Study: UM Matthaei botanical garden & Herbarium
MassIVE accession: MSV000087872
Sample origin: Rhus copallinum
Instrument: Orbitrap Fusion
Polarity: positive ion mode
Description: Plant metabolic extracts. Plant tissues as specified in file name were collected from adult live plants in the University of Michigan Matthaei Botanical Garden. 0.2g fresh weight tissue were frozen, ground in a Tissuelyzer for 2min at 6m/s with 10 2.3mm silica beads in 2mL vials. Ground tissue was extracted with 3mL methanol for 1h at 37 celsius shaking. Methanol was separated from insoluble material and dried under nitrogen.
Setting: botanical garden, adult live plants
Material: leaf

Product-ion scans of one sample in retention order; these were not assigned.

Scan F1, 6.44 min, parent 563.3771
top, above 50% of base peak:
177.0883 207.0990 253.1405
high, 15-50%:
223.1302 283.1512
mid, 4-15%:
59.0500 193.1186 299.1825 329.1923 369.2248
low, below 4%:
131.1071 151.8321 304.3325 537.2977

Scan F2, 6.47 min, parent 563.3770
top, above 50% of base peak:
177.0883 207.0989 253.1407
high, 15-50%:
193.1194 223.1301 283.1513
mid, 4-15%:
177.0558 253.1669 329.1927 369.2252
low, below 4%:
53.0599 59.0498 125.0768 158.0133 251.1248 262.9061 356.2240

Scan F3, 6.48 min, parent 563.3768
top, above 50% of base peak:
177.0883 207.0988 253.1405
high, 15-50%:
223.1302 283.1518
mid, 4-15%:
131.1067 193.1198 229.8088 299.1832 329.1909 369.2261
low, below 4%:
59.0499 60.0280 82.9303 112.9972 122.8929 171.0771 203.9561 347.8074 373.2410 537.4346

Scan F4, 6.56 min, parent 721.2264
top, above 50% of base peak:
153.0181 227.0830
high, 15-50%:
173.0962
mid, 4-15%:
111.0444 135.0802 171.0277 191.1073 245.0214 343.1187 347.1470 359.1408 365.1602 529.1588
low, below 4%:
53.9495 102.9206 161.0951 163.9885 236.0674

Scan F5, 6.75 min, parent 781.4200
top, above 50% of base peak:
781.4186
mid, 4-15%:
120.1529 165.0505 289.3136 334.6569 619.3660 746.4850 765.3661

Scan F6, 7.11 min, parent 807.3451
top, above 50% of base peak:
411.2550 435.2552 537.2886
high, 15-50%:
393.2457 453.2681 555.2961
mid, 4-15%:
101.9939 159.0416 165.0876 174.9688 186.9684 206.9522 234.9880 276.9983 347.3537 429.7656 434.2705 495.2740 507.2812 717.3497

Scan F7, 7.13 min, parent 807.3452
top, above 50% of base peak:
393.2457 411.2551 435.2547 537.2870
high, 15-50%:
453.2657 555.2981
mid, 4-15%:
61.0816 158.8085 186.9688 191.9637 198.9690 275.9913 276.9993 306.9751 465.2617 495.2744 602.5864 717.3558

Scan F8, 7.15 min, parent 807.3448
top, above 50% of base peak:
393.2442 411.2556 435.2563 537.2879
high, 15-50%:
453.2655
mid, 4-15%:
175.1648 186.9681 194.1062 234.9904 290.1621 306.9735 337.8279 386.3885 429.2649 495.2743 514.6904 516.6827 555.2997 701.4800 717.3487 747.7314

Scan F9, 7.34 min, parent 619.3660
top, above 50% of base peak:
619.3687
high, 15-50%:
341.3049
mid, 4-15%:
81.0705 95.0855 105.0704 109.1014 135.1166 153.0180 173.1313 261.2216 283.0203 335.2582 360.8481 445.2036

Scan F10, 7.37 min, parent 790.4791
top, above 50% of base peak:
269.1747 445.2430
high, 15-50%:
177.1271 243.1590 301.2010
mid, 4-15%:
159.1166 179.1431 187.1327 195.1381 251.1638 413.2160
low, below 4%:
78.9141 82.9258 124.0932 163.7953 201.1481 257.1731 356.6510 387.2010 392.1247 549.8818 570.7725 577.9672 607.2908 670.4321 746.3254

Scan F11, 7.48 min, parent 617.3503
top, above 50% of base peak:
177.0883 617.3504
high, 15-50%:
153.0182 207.0990
mid, 4-15%:
163.0726 193.1204 209.1146 223.1299 253.1401 295.1860 303.0491 325.1965 363.1432 393.1536 407.1688
low, below 4%:
89.0600 92.9108 126.0022 133.1011 167.1061 180.8152 182.9652 272.9114 379.1411 576.6990 583.4505

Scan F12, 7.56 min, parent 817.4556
top, above 50% of base peak:
817.4554
high, 15-50%:
184.0737 637.5974
mid, 4-15%:
94.0346 173.8240 327.9262 360.7827 365.7451 470.1271 557.2960 670.3795

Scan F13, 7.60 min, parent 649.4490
top, above 50% of base peak:
177.0883 207.0989 223.1301 253.1406
high, 15-50%:
193.1197
mid, 4-15%:
131.1066 269.1718 299.1820 369.2249
low, below 4%:
59.0499 251.1250 283.1509

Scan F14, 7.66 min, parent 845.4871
top, above 50% of base peak:
845.4855
high, 15-50%:
543.2796 665.6263
mid, 4-15%:
60.0451 664.6215 771.4188
low, below 4%:
81.8718 138.8586 280.2644 281.2673 456.8688 505.5748

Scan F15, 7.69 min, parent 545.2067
top, above 50% of base peak:
113.0001 227.0832
high, 15-50%:
135.0804
mid, 4-15%:
161.0960 169.0624
low, below 4%:
173.0961 183.0568 191.1066

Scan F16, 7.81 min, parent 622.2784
top, above 50% of base peak:
563.2650 622.2736
high, 15-50%:
475.2123 535.2739 536.2413 562.2560
mid, 4-15%:
452.2217 477.2273 492.2532 502.2356 503.2450 521.2200 545.2549 605.2770
low, below 4%:
177.0876 179.1032 448.2238 449.2322 460.2226 476.2185 518.2314 530.2293 534.2593 561.2497 572.2406 573.2477 590.2527 594.2770 607.2546

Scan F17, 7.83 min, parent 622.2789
top, above 50% of base peak:
563.2649 622.2747
high, 15-50%:
475.2127 535.2734 536.2420 562.2563
mid, 4-15%:
448.2231 452.2200 477.2278 492.2517 502.2358 503.2454 521.2183 545.2550 590.2521 605.2773
low, below 4%:
449.2324 460.2219 476.2210 517.2219 518.2300 534.2590 561.2507 572.2389 607.2515

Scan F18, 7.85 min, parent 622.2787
top, above 50% of base peak:
563.2650 622.2758
high, 15-50%:
475.2124 503.2447 535.2740 536.2413 562.2565
mid, 4-15%:
448.2210 452.2206 477.2283 492.2532 502.2351 521.2174 545.2526 590.2515 605.2769
low, below 4%:
449.2324 460.2221 476.2205 534.2625 561.2493 572.2401 607.2578

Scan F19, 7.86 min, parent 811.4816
top, above 50% of base peak:
811.4812
mid, 4-15%:
184.0734 207.1281 377.1800 409.9710 477.7315 644.4902 697.6455 737.4083
low, below 4%:
82.9236

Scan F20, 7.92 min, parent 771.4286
top, above 50% of base peak:
545.2489
high, 15-50%:
177.0886 184.0733 557.2513 589.2775 591.2932 621.3048
mid, 4-15%:
191.1067 193.1204 205.1215 207.0980 219.0994 307.1705 313.1391 323.1258 325.1407 501.2594 513.2624 515.2745 529.2572 547.2748 559.2632 561.2819 670.3673
low, below 4%:
173.0968 221.1156 233.1158 311.1248 339.1562 541.7780 609.3083

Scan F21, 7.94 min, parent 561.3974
top, above 50% of base peak:
177.0883
high, 15-50%:
193.1197 207.0989 223.1302 253.1406 295.1877 325.1983 371.2400
mid, 4-15%:
413.2871
low, below 4%:
269.1719 283.1519

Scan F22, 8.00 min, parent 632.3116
top, above 50% of base peak:
98.9846 227.0833
high, 15-50%:
155.0467
mid, 4-15%:
135.0804 211.1094 361.1769
low, below 4%:
183.0568 305.1160 587.2506

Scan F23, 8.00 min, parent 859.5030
top, above 50% of base peak:
859.5010
high, 15-50%:
543.2787
mid, 4-15%:
339.2136 557.2925 679.6409
low, below 4%:
96.0283 212.8756 323.7260 343.8432 445.0473 551.7628 729.6132 747.6287 766.8507 773.6301

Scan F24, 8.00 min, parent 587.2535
top, above 50% of base peak:
98.9846 227.0832
high, 15-50%:
135.0805 155.0467
mid, 4-15%:
161.0960 211.1094
low, below 4%:
183.0575 191.1064

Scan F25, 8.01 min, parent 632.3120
top, above 50% of base peak:
98.9846 227.0832
high, 15-50%:
155.0466 211.1092
mid, 4-15%:
135.0807 161.0959 199.0728 228.0873 361.1786 587.2542
low, below 4%:
57.0707 191.1069 200.0769 305.1138 320.2276 359.1395

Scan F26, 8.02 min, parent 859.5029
top, above 50% of base peak:
859.5018
high, 15-50%:
557.2920
mid, 4-15%:
543.2773
low, below 4%:
84.0346 85.0296 133.0991 230.0295 325.1987 339.2124 456.5543 467.4026 679.6372 747.5272

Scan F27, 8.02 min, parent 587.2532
top, above 50% of base peak:
98.9845 227.0831
high, 15-50%:
155.0467 161.0960
mid, 4-15%:
135.0804 211.1093
low, below 4%:
116.9949

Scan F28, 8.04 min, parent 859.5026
top, above 50% of base peak:
859.5015
high, 15-50%:
543.2778
mid, 4-15%:
557.2916
low, below 4%:
119.8911 177.0881 184.0726 193.1214 267.1583 281.2669 325.1974 332.1464 339.2135 469.2057 511.3752 657.3126 679.6391 785.4251

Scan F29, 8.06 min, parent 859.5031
top, above 50% of base peak:
859.5009
mid, 4-15%:
543.2755 557.2955
low, below 4%:
60.0452 177.0879 679.6369 745.3660 785.4190

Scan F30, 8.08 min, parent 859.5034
top, above 50% of base peak:
859.5006
high, 15-50%:
557.2927
mid, 4-15%:
543.2770
low, below 4%:
105.0590 139.1105 193.1235 289.8950 300.1058 325.1988 339.2138 380.0722 421.9350 469.1997 513.2667 531.1487 629.0025 662.1802 670.4317 785.4284
